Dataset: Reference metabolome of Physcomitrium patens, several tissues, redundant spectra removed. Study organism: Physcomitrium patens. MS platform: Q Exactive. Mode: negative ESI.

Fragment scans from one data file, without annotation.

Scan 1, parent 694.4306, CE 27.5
strong (>30%): 157.0860 255.2330 620.3940
medium (5-30%): 59.0124 78.9576 171.1019 480.3069
weak (<5%): 111.0802 168.0425

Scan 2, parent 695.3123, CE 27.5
strong (>30%): 59.0124 695.3057
medium (5-30%): 78.9576 80.9638

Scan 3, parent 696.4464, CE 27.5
strong (>30%): 159.1016 255.2330 622.4093
medium (5-30%): 59.0124 78.9576 113.0957

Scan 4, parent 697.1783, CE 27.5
strong (>30%): 59.0124

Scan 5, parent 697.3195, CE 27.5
strong (>30%): 119.0489 163.0391 271.2029
medium (5-30%): 130.0862 367.1035

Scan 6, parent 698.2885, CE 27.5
strong (>30%): 74.0233 116.0340 654.2986
medium (5-30%): 59.0124 99.0074 140.0339 435.2247
weak (<5%): 71.0123 72.0441 218.0670 417.2137

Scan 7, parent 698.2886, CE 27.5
strong (>30%): 59.0124 435.2238
medium (5-30%): 71.0124 74.0234 101.0229 116.0341 393.2145 654.2990
weak (<5%): 73.0281 85.0281 113.0232 333.1925

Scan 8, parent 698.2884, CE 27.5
strong (>30%): 59.0124 435.2239
medium (5-30%): 71.0124 73.0280 74.0232 101.0230 116.0339 393.2109 654.2994
weak (<5%): 85.0281 140.0339 155.1061 417.2124

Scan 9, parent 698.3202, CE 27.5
strong (>30%): 128.0339 136.0758 698.3179
medium (5-30%): 84.0436 102.0548 120.0807 122.0603 253.1343 269.1303 279.1130 281.1290 446.2075 511.9091 569.2810 576.2637

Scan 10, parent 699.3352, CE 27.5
strong (>30%): 327.1086 369.1191
medium (5-30%): 59.0124 71.0124 73.0280 85.0280 89.0229 101.0230 113.0231 147.0440 165.0547 271.2027 309.0980
weak (<5%): 121.0646 130.0862

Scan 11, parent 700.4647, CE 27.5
strong (>30%): 61.9869
medium (5-30%): 624.4119
weak (<5%): 132.0443 176.0346 606.3944

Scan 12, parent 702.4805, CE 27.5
strong (>30%): 61.9869

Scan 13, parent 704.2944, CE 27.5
strong (>30%): 686.2823 704.2936
medium (5-30%): 70.9853 74.0235 78.9580 96.9591 104.0343 122.0602 148.0398 150.0554 215.1201 224.9329 241.0988 252.0903 253.0987 267.1129 269.1307 295.1099 338.1516 370.1424 387.0770 400.1539 576.4493 671.9101
weak (<5%): 62.0474 66.9409

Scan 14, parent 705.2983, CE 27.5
strong (>30%): 85.0281 103.0387
medium (5-30%): 59.0124 171.0653
weak (<5%): 189.0763

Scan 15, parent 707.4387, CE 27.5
strong (>30%): 279.2330
medium (5-30%): 59.0124 147.1169 191.1068 209.1177 253.0922
weak (<5%): 135.1169

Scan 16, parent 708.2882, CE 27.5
strong (>30%): 59.0124 104.0339 664.2982
medium (5-30%): 71.0124 72.0077 73.0281 74.0233 85.0279 89.0232 101.0230 113.0231 634.2868
weak (<5%): 83.0127 119.0341 622.2881 665.3046

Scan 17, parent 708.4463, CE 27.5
strong (>30%): 171.1017 255.2329 634.4095
medium (5-30%): 59.0124 78.9576 185.1174
weak (<5%): 168.0424 480.3096 648.4269

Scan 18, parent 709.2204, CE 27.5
strong (>30%): 59.0124 89.0230 101.0231 221.0664 461.1669 503.1778
medium (5-30%): 71.0124 73.0281 83.0125 85.0281 113.0231 119.0338 119.0487 143.0339 161.0445 179.0552 443.1518
weak (<5%): 87.0071 97.0283 99.0073 131.0329 137.0229 605.2103 623.2165

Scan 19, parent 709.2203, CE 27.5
strong (>30%): 59.0124 71.0124 89.0228 101.0230 113.0232 623.2183 665.2313
medium (5-30%): 73.0281 83.0126 85.0281 95.0122 119.0336 119.0492 119.8439 161.0445 179.0558 221.0666 389.8948 485.1663 503.1768 601.0312

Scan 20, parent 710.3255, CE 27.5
strong (>30%): 59.0124 463.2554
medium (5-30%): 71.0124 73.0280 74.0232 83.0124 85.0281 101.0231 104.0339 113.0231 403.2343 445.2448 469.2449 666.3084
weak (<5%): 361.2235 421.2448 427.2341 464.2626

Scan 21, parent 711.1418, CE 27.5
strong (>30%): 135.0287
medium (5-30%): 75.0073 88.9866 135.0437 179.0342 207.0141 297.0618
weak (<5%): 89.0231 161.0230 201.0165

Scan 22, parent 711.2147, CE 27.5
strong (>30%): 137.0596
medium (5-30%): 119.0490

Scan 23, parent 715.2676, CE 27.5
strong (>30%): 59.0124 71.0124 89.0230 101.0230 113.0232 611.2562 629.2670 671.2782
medium (5-30%): 73.0280 83.0124 85.0281 87.0074 95.0124 119.0337 124.0152 161.0443 179.0552 305.1613 449.2032 467.2127
weak (<5%): 97.0281 99.0073 125.0234 143.0340 413.1826 630.2705

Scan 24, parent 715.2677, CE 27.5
strong (>30%): 59.0124 71.0124 101.0231 135.0441 179.0341 611.2562 629.2682
medium (5-30%): 73.0280 83.0125 85.0282 87.0072 89.0228 97.0281 113.0231 125.0235 128.0340 136.0480 143.0330 161.0444 180.0377 203.0827 221.0686 305.1614 332.1261 333.1281 449.2029 467.2095 671.2643

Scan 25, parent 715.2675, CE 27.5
strong (>30%): 59.0124 71.0124 89.0230 101.0230 611.2567 629.2665
medium (5-30%): 73.0280 83.0125 85.0280 87.0075 99.0073 113.0232 119.0336 125.0231 143.0341 161.0444 305.1611 449.2014 467.2128 671.2772
weak (<5%): 72.9915 95.0123 97.0282 124.0156 179.0553 612.2636

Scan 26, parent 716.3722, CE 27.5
strong (>30%): 61.9869

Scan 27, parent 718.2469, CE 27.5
strong (>30%): 128.0341 203.0820 332.1254
medium (5-30%): 59.0124 71.0123 73.0280 74.0234 101.0230 116.0492 119.0490 127.0501 141.0656 167.0453 281.1031 314.1151 341.1238
weak (<5%): 89.0229 113.0231 142.0650 185.0567

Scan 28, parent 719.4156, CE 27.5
strong (>30%): 59.0125 61.9869 78.9577 152.9945 255.2328
medium (5-30%): 75.9631 81.0640 546.0058

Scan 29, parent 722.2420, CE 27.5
strong (>30%): 93.0331 160.0870 216.1137 276.1353
medium (5-30%): 59.0124 184.0871 186.1028 198.1029 228.1140 240.1139 285.1243 330.1826 336.1568
weak (<5%): 71.0124 116.0491 159.0790 174.1028 188.1184 200.1187 202.0977 210.1028 214.0980 297.0978

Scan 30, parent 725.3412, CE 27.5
strong (>30%): 119.0489 163.0391 281.0668
medium (5-30%): 87.0073 88.9866 117.0180 135.0288
weak (<5%): 73.0280 353.0523

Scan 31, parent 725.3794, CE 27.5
strong (>30%): 80.9637 725.3796
medium (5-30%): 71.0123 78.9844 79.9559 94.9794 148.9901 152.9851 164.9852 225.0072
weak (<5%): 78.9575 85.0278 87.0072 106.9794 122.9745 125.0230 125.0956 134.9746 171.1015 255.2326 469.1396 537.2707

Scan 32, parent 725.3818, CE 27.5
strong (>30%): 80.9638 171.1016 725.3829
medium (5-30%): 78.9576 94.9792 96.9682 152.9945 164.9852 225.0069 241.0116 255.2329
weak (<5%): 59.9963 61.9869 65.8895 71.0124 78.9844 79.9560 85.0279 106.9797 125.0952 134.9748 148.9901 152.9838 187.0963 201.8183 223.0004 391.2230 553.2779

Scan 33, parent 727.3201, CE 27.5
strong (>30%): 135.0287
medium (5-30%): 75.0073 88.9866 135.0436 161.0234 179.0342 207.0142 297.0616
weak (<5%): 89.0230

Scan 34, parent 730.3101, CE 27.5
strong (>30%): 128.0339 297.1247 730.3083
medium (5-30%): 58.0151 59.0124 61.9869 75.0650 96.9585 102.0549 148.0754 150.0551 173.0712 203.1196 243.1143 255.1135 323.1061 417.8800 588.2829 601.2650 635.9254 712.2951

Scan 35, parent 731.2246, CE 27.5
strong (>30%): 96.9587
medium (5-30%): 470.1924 633.2574

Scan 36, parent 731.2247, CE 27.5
strong (>30%): 96.9587
medium (5-30%): 470.1935 633.2575
weak (<5%): 232.0848

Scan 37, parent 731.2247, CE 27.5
strong (>30%): 96.9587
medium (5-30%): 232.0849 470.1936 633.2571
weak (<5%): 150.0549 174.0425 190.0741 231.0771

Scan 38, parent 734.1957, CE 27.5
strong (>30%): 78.9576 158.9244 734.1945
medium (5-30%): 96.9682 111.0185 272.9576 301.9849 305.0169 384.9848
weak (<5%): 240.0274 323.0288 490.1262

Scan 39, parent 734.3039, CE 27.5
strong (>30%): 102.0547 128.0341 146.0448 690.3135
medium (5-30%): 59.0124 71.0124 73.0279 101.0229 561.2718
weak (<5%): 85.0281 289.8777 311.3850 579.1961 617.1588 648.3033 691.3210

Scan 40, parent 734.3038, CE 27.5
strong (>30%): 102.0547 690.3131
medium (5-30%): 59.0124 71.0124 85.0282 101.0231 128.0339 146.0448 561.2682 646.3234 672.3007
weak (<5%): 73.0279 84.0440 96.9591 301.8764 416.5129 549.4517

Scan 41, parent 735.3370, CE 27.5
strong (>30%): 59.0124 277.2172 397.1351
medium (5-30%): 71.0125 73.0281 89.0231 95.0128 101.0232 113.0232 119.0336 125.0231 161.0443 235.0823 301.2180 400.0750 415.1465 735.3408
weak (<5%): 83.0124 97.0281 101.0289 168.8919 178.8112

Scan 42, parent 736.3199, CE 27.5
strong (>30%): 102.0546 128.0341 692.3286
medium (5-30%): 59.0125 71.0123 73.0281 101.0231 146.0446 563.2875 674.3185
weak (<5%): 85.0282 89.0231 693.3309

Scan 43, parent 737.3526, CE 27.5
strong (>30%): 59.0124 279.2330 397.1352 415.1461
medium (5-30%): 71.0124 73.0279 85.0280 87.0073 89.0230 101.0231 113.0230 119.0336 125.0231 161.0447 235.0817 303.2326 305.0872 737.3508
weak (<5%): 83.0123 97.0282 179.0552 287.0763

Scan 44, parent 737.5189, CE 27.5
strong (>30%): 677.4976
medium (5-30%): 59.0124 83.0488 225.1604 451.3292
weak (<5%): 81.0331 224.1764 678.5003

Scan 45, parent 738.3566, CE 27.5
strong (>30%): 61.9869

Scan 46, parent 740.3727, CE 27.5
strong (>30%): 61.9869

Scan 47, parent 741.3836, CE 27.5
strong (>30%): 78.9576 125.0959 187.0968 741.3840
medium (5-30%): 61.9870 96.9683 97.0643 152.9948 241.0119 255.2332
weak (<5%): 59.0122 123.0802 223.0014 223.2758 259.0219 485.1420

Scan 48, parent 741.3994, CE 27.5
strong (>30%): 61.9869 78.9576
medium (5-30%): 59.0125 66.9091 75.9619 284.6838 429.8335 443.8252 741.4040

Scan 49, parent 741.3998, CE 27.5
strong (>30%): 61.9869 741.4079
medium (5-30%): 59.0124 60.0606 78.9576 80.9634 166.9914 277.2200 518.6867

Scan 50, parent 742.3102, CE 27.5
strong (>30%): 128.0339 136.0755 698.3180
medium (5-30%): 102.0550 120.0805 122.0602 146.0450 239.1206 253.1362 265.1355 269.1302 279.1132 281.1298 388.2025 446.2082 561.6813 569.2761 680.3063 708.7562
weak (<5%): 66.9919

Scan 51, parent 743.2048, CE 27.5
strong (>30%): 123.0439
medium (5-30%): 59.0124 122.0360 327.1086
weak (<5%): 108.0202 109.0282 137.0233 203.0555
